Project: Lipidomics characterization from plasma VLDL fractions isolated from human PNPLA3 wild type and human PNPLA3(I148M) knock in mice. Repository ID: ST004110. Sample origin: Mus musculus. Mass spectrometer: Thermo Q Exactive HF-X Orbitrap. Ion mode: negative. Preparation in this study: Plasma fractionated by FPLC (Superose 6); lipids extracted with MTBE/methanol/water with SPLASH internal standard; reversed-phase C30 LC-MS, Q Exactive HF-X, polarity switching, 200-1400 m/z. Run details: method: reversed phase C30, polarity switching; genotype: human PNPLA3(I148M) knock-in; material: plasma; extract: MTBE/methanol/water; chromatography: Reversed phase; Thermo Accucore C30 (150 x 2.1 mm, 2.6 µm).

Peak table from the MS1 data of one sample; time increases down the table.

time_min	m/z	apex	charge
8.45	466.9447	8.3e4	-
8.45	346.8845	5.3e4	-
8.46	668.8407	5.8e4	-
8.46	414.9852	5.4e4	-
8.48	236.9299	7.1e4	-
8.49	458.8947	7.8e4	-
8.49	492.8564	7.8e4	-
8.49	250.9806	5.4e4	-
8.51	590.8987	9.5e4	-
8.51	556.8708	6.2e4	-
8.51	602.8541	6.0e4	-
8.54	486.9517	6.2e4	-
8.55	576.8826	6.5e4	-
8.57	250.1608	8.5e4	-
8.57	247.7946	8.4e4	-
8.57	359.1083	6.0e4	-
8.58	586.8389	6.2e4	-
8.58	773.6443	5.8e4	-
8.61	248.8301	1.1e5	-
8.61	330.1120	6.9e4	-
8.61	508.8941	5.5e4	-
8.62	472.9361	7.2e4	-
8.64	242.1766	6.4e4	-
8.67	844.9491	7.8e4	-
8.70	456.8983	7.4e4	-
8.71	688.9583	6.2e4	-
8.71	586.8381	5.7e4	-
8.73	212.9649	6.2e4	-
8.74	301.5252	6.1e4	-
8.77	244.1139	7.7e4	-
8.77	642.8071	7.7e4	-
8.79	466.9448	6.6e4	-
8.80	249.2139	8.5e4	-
8.80	424.8886	7.6e4	-
8.80	219.0984	5.6e4	-
8.82	248.7306	1.4e5	-
8.82	224.9913	1.4e5	-
8.82	249.9639	9.7e4	-
8.82	372.1141	9.4e4	-
8.82	359.1082	7.1e4	-
8.82	534.9316	6.0e4	-
8.83	224.9949	1.4e5	-
8.83	245.9890	7.4e4	-
8.85	248.9372	1.4e5	-
8.86	256.9556	6.6e4	-
8.86	299.0981	5.4e4	-
8.88	602.8541	8.8e4	-
8.89	540.9244	5.8e4	-
8.91	616.8709	9.3e4	-
8.91	590.8982	5.8e4	-
8.91	384.9486	5.3e4	-
8.91	571.8943	5.2e4	-
8.92	294.9540	6.4e4	-
8.92	353.9549	6.3e4	-
8.92	582.8829	6.3e4	-
8.93	367.1354	6.2e4	-
8.95	253.1450	6.3e4	-
8.95	372.1275	5.3e4	-
8.96	233.9309	1.9e5	-
8.96	236.9299	1.2e5	-
8.98	301.5248	6.7e4	-
8.99	396.8917	6.7e4	-
8.99	231.0483	5.4e4	-
9.01	550.9454	9.3e4	-
9.02	316.0962	1.1e5	-
9.04	311.1693	8.0e4	-
9.04	458.8948	7.8e4	-
9.05	287.0695	6.1e4	-
9.07	634.8811	5.5e4	-
9.08	838.9481	8.1e4	-
9.08	586.8383	4.9e4	-
9.11	219.0985	6.9e4	-
9.11	330.1121	6.5e4	-
9.13	245.9889	9.4e4	-
9.14	250.9808	7.3e4	-
9.14	587.9065	5.8e4	-
9.16	311.1691	7.0e4	-
9.16	212.9650	6.4e4	-
9.16	486.9530	6.3e4	-
9.17	472.9361	7.6e4	-
9.17	353.9550	6.1e4	-
9.19	249.9637	8.8e4	-
9.19	244.1139	6.9e4	-
9.20	640.8103	8.5e4	-
9.20	384.9488	8.0e4	-
9.22	588.8361	5.0e4	-
9.23	325.1847	8.7e4	-
9.24	256.9555	6.2e4	-
9.24	814.6028	6.1e4	-
9.24	582.8830	5.6e4	-
9.26	301.5254	6.2e4	-
9.27	229.0375	8.7e4	-
9.27	658.8198	7.7e4	-
9.29	304.9146	7.0e4	-
9.30	534.9320	6.5e4	-
9.32	248.8308	9.1e4	-
9.32	249.1203	7.4e4	-
9.32	267.0680	7.4e4	-
9.33	514.9212	5.8e4	-
9.35	294.9539	8.0e4	-
9.35	424.8888	6.6e4	-
9.36	747.6183	1.1e5	-
9.38	237.0758	7.7e4	-
9.38	249.2189	6.5e4	-
9.38	576.8823	6.3e4	-
9.38	466.9449	6.1e4	-
9.39	224.9939	1.2e5	-
9.39	372.1275	5.3e4	-
9.41	201.0989	8.1e4	-
9.41	299.0981	6.9e4	-
9.44	249.0101	1.4e5	-
9.44	250.1604	9.4e4	-
9.44	262.9897	9.1e4	-
9.44	346.8842	6.2e4	-
9.45	233.9310	2.1e5	-
9.45	236.9297	1.5e5	-
9.45	212.8817	1.4e5	-
9.45	424.8887	1.2e5	-
9.45	303.9141	1.1e5	-
9.45	247.9834	1.0e5	-
9.45	212.9790	9.3e4	-
9.45	362.8761	9.1e4	-
9.45	250.9807	7.7e4	-
9.47	838.9494	8.0e4	-
9.47	230.0415	7.2e4	-
9.47	384.9486	6.8e4	-
9.48	248.7303	1.3e5	-
9.50	248.8270	1.0e5	-
9.51	396.8919	6.9e4	-
9.51	231.0485	5.9e4	-
9.54	484.9553	1.0e5	-
9.54	243.0605	8.0e4	-
9.54	458.8953	7.9e4	-
9.55	369.8787	8.3e4	-
9.55	602.8534	7.4e4	-
9.57	294.9540	6.2e4	-
9.58	590.8980	7.7e4	-
9.58	280.0900	7.0e4	-
9.58	500.9068	6.9e4	-
9.61	353.9549	7.1e4	-
9.63	325.1846	7.9e4	-
9.63	384.9487	7.9e4	-
9.63	362.9416	7.3e4	-
9.63	540.9245	6.0e4	-
9.63	343.1239	5.2e4	-
9.64	372.1142	9.0e4	-
9.64	814.6017	7.1e4	-
9.64	534.9315	5.9e4	-
9.64	267.0681	5.5e4	-
9.66	652.8294	8.0e4	-
9.67	208.0727	9.1e4	-
9.67	472.9365	8.2e4	-
9.70	201.0989	6.8e4	-
9.70	582.9094	5.3e4	-
9.72	249.9640	7.4e4	-
9.72	466.9452	6.2e4	-
9.72	355.0874	5.4e4	-
9.73	224.9931	1.4e5	-
9.73	317.0968	7.2e4	-
9.75	249.0103	1.4e5	-
9.75	838.9479	7.5e4	-
9.75	359.1084	7.3e4	-
9.75	456.8982	5.8e4	-
9.76	640.8109	5.1e4	-
9.78	311.1693	8.4e4	-
9.78	550.9454	8.3e4	-
9.78	735.5828	8.3e4	-
9.78	552.9429	7.6e4	-
9.79	576.8832	5.6e4	-
9.81	249.1174	9.1e4	-
9.82	304.9144	9.3e4	-
9.82	250.1608	9.1e4	-
9.82	372.1276	5.4e4	-
9.83	343.1244	9.8e4	-
9.83	346.9976	8.5e4	-
9.83	610.8432	8.0e4	-
9.85	458.8945	5.5e4	-
9.88	224.9897	1.4e5	-
9.88	280.0900	5.9e4	-
9.89	237.0758	7.2e4	-
9.91	249.1199	7.7e4	-
9.91	301.5255	7.6e4	-
9.91	285.9093	7.4e4	-
9.95	552.9428	8.7e4	-
9.95	508.8949	5.4e4	-
9.97	250.9807	1.3e5	-
9.97	369.8786	1.1e5	-
9.97	248.8301	1.1e5	-
9.97	262.9896	9.3e4	-
9.98	230.0415	7.6e4	-
10.00	582.8826	7.8e4	-
10.01	586.8381	6.9e4	-
10.04	243.0606	8.0e4	-
10.06	582.9092	6.5e4	-
10.07	248.8274	9.2e4	-
10.07	231.0483	7.4e4	-
10.07	280.0899	7.1e4	-
10.09	514.8938	1.4e5	-
10.09	212.9790	1.0e5	-
10.09	250.9804	7.3e4	-
10.09	632.8836	4.9e4	-
10.10	224.9885	1.2e5	-
10.12	331.9732	1.3e5	-
10.12	359.1085	1.0e5	-
10.12	346.9973	9.3e4	-
10.12	443.1512	5.2e4	-
10.13	456.8983	5.2e4	-
10.16	769.5728	1.1e5	-
10.17	262.9898	8.7e4	-
10.17	267.0681	7.6e4	-
10.19	702.5883	1.7e5	-
10.19	248.8298	1.1e5	-
10.19	372.1141	8.9e4	-
10.19	367.1355	8.1e4	-
10.20	634.8807	5.4e4	-
10.22	384.9486	7.5e4	-
10.22	514.9214	6.4e4	-
10.22	688.9566	6.3e4	-
10.23	770.5753	7.2e4	-
10.23	582.8830	6.1e4	-
10.25	458.8946	6.7e4	-
10.25	838.9488	6.7e4	-
10.26	248.7299	1.4e5	-
10.26	466.9443	6.6e4	-
10.31	248.8295	1.0e5	-
10.31	640.8107	8.5e4	-
10.31	287.0985	7.7e4	-
10.32	280.0900	6.1e4	-
10.32	250.9806	6.0e4	-
10.32	210.8839	4.9e4	-
10.34	224.9885	1.3e5	-
10.34	330.1120	9.0e4	-
10.34	237.0758	8.2e4	-
10.35	550.8807	1.0e5	-
10.35	301.5253	6.7e4	-
10.37	250.1607	9.1e4	-
10.37	236.9299	8.3e4	-
10.37	343.1241	6.8e4	-
10.37	500.9069	5.8e4	-
10.40	256.9556	7.2e4	-
10.41	550.9451	6.8e4	-
10.42	248.9372	1.3e5	-
10.42	231.0482	6.6e4	-
10.42	439.4159	5.2e4	-
10.45	249.0100	1.3e5	-
10.45	249.2142	1.1e5	-
10.48	845.5902	9.5e4	-
10.50	248.9328	9.1e4	-
10.50	301.5243	5.9e4	-
10.51	582.8821	6.0e4	-
10.53	250.1608	9.9e4	-
10.53	287.0694	8.3e4	-
10.53	586.8379	8.1e4	-
10.53	294.9540	7.8e4	-
10.53	253.1449	7.2e4	-
10.53	209.1543	5.0e4	-
10.59	249.9639	8.6e4	-
10.59	814.6019	6.4e4	-
10.60	353.9550	8.4e4	-
10.60	304.9145	6.3e4	-
10.62	243.0604	9.1e4	-
10.63	756.9456	5.6e4	-
10.65	343.1243	9.3e4	-
10.65	838.9487	8.2e4	-
10.65	424.8892	6.4e4	-
10.66	769.5730	6.4e4	-
10.67	248.7295	9.4e4	-
10.67	624.8594	9.4e4	-
10.70	249.1186	9.8e4	-
10.70	582.9091	7.7e4	-
10.70	357.1165	7.7e4	-
10.70	287.0697	5.8e4	-
10.72	224.9880	1.3e5	-
10.72	267.0681	9.7e4	-
10.73	237.0758	6.2e4	-
10.75	472.9364	7.4e4	-
10.76	500.9064	5.9e4	-
10.78	236.9297	9.5e4	-
10.78	367.1355	8.1e4	-
10.78	218.0782	5.6e4	-
10.81	726.6459	9.5e4	-
10.81	590.8981	7.7e4	-
10.82	262.9897	8.7e4	-
10.82	747.6180	7.1e4	-
10.84	727.6011	1.0e5	-
10.84	301.5256	7.2e4	-
10.84	243.0606	7.1e4	-
10.85	396.8918	6.6e4	-
10.87	640.8108	7.0e4	-
10.87	230.0416	6.7e4	-
10.88	285.9093	6.8e4	-
10.88	357.0646	6.2e4	-
10.90	224.9872	1.4e5	-
10.90	311.1694	1.0e5	-
10.91	304.9145	9.7e4	-
10.91	353.9550	7.4e4	-
10.93	845.5902	9.2e4	-
10.93	552.9428	7.9e4	-
10.96	536.8644	9.6e4	-
10.97	314.9094	1.8e5	-
10.97	248.7294	1.2e5	-
10.97	250.9808	1.1e5	-
10.97	425.4006	5.3e4	-
10.98	207.9311	2.0e5	-
10.98	225.8971	1.5e5	-
10.98	236.9299	1.3e5	-
10.98	249.2144	1.2e5	-
10.98	209.1541	5.5e4	-
11.01	212.9649	7.1e4	-
11.03	248.9369	1.3e5	-
11.03	262.9897	1.1e5	-
11.03	245.9891	8.8e4	-
11.04	735.5822	7.3e4	-
11.04	688.9585	6.9e4	-
11.04	534.9311	5.2e4	-
11.07	642.8077	7.3e4	-
11.07	640.8089	5.2e4	-
11.10	248.8261	1.0e5	-
11.10	249.9639	7.7e4	-
11.10	239.0672	6.0e4	-
11.10	397.3691	5.3e4	-
11.10	396.8915	5.0e4	-
11.12	304.9145	8.9e4	-
11.15	250.1606	9.9e4	-
11.15	372.1276	8.4e4	-
11.15	362.9417	5.1e4	-
11.16	242.1767	7.1e4	-
11.16	367.1355	7.0e4	-
11.18	209.1543	6.7e4	-
11.19	554.8739	9.1e4	-
11.19	225.8972	7.5e4	-
11.21	249.0093	1.4e5	-
11.21	208.0726	9.0e4	-
11.21	590.8975	7.5e4	-
11.21	550.9451	6.4e4	-
11.22	439.4163	7.1e4	-
11.22	658.8196	6.3e4	-
11.22	582.9088	5.8e4	-
11.24	212.9790	1.0e5	-
11.24	624.8598	9.4e4	-
11.24	500.9065	7.3e4	-
11.24	642.8076	5.3e4	-
11.25	350.8676	2.2e5	-
11.25	250.9807	1.1e5	-
11.25	311.1694	9.3e4	-
11.26	466.9446	6.4e4	-
11.28	248.7296	1.5e5	-
11.28	249.2143	1.1e5	-
11.28	253.1451	7.4e4	-
11.29	249.9639	1.2e5	-
11.29	243.0606	8.0e4	-
11.31	249.1182	9.9e4	-
11.31	230.0415	7.2e4	-
11.32	568.8931	9.2e4	-
11.34	231.0486	5.9e4	-
11.35	756.9456	7.3e4	-
11.35	514.9219	6.8e4	-
11.37	224.9860	1.5e5	-
11.37	248.8302	8.2e4	-
11.38	484.9551	1.0e5	-
11.38	376.0677	8.3e4	-
11.38	814.6020	7.3e4	-
11.38	237.0757	7.1e4	-
11.38	369.1033	5.5e4	-
11.40	219.0985	6.8e4	-
11.44	294.9539	8.8e4	-
11.44	242.1766	8.1e4	-
11.44	371.9016	5.3e4	-
11.44	602.8534	5.1e4	-
11.46	224.9892	1.4e5	-
11.46	359.1084	1.1e5	-
11.47	249.0097	1.6e5	-
11.47	550.9451	7.7e4	-
11.49	249.9639	1.0e5	-
11.49	362.9416	9.3e4	-
11.49	353.9548	7.5e4	-
11.49	735.5824	7.4e4	-
11.49	399.9600	5.7e4	-
11.50	343.1242	8.7e4	-
11.50	372.1273	6.5e4	-
11.50	212.9650	5.2e4	-
11.53	248.8266	8.5e4	-
11.54	249.9639	1.2e5	-
11.54	726.6461	8.8e4	-
11.54	652.8293	8.6e4	-
11.54	250.9807	6.8e4	-
11.57	247.7947	1.0e5	-
11.57	439.4160	7.6e4	-
11.59	452.9235	1.3e5	-
11.59	280.0900	8.6e4	-
11.59	393.9434	6.9e4	-
11.60	248.8954	1.7e5	-
11.60	582.8822	6.5e4	-
11.60	237.0757	6.4e4	-
11.63	357.1166	8.2e4	-
11.65	248.7301	1.3e5	-
11.65	440.8894	5.7e4	-
11.66	224.9849	1.4e5	-
11.66	359.1083	9.8e4	-
11.66	384.9485	9.4e4	-
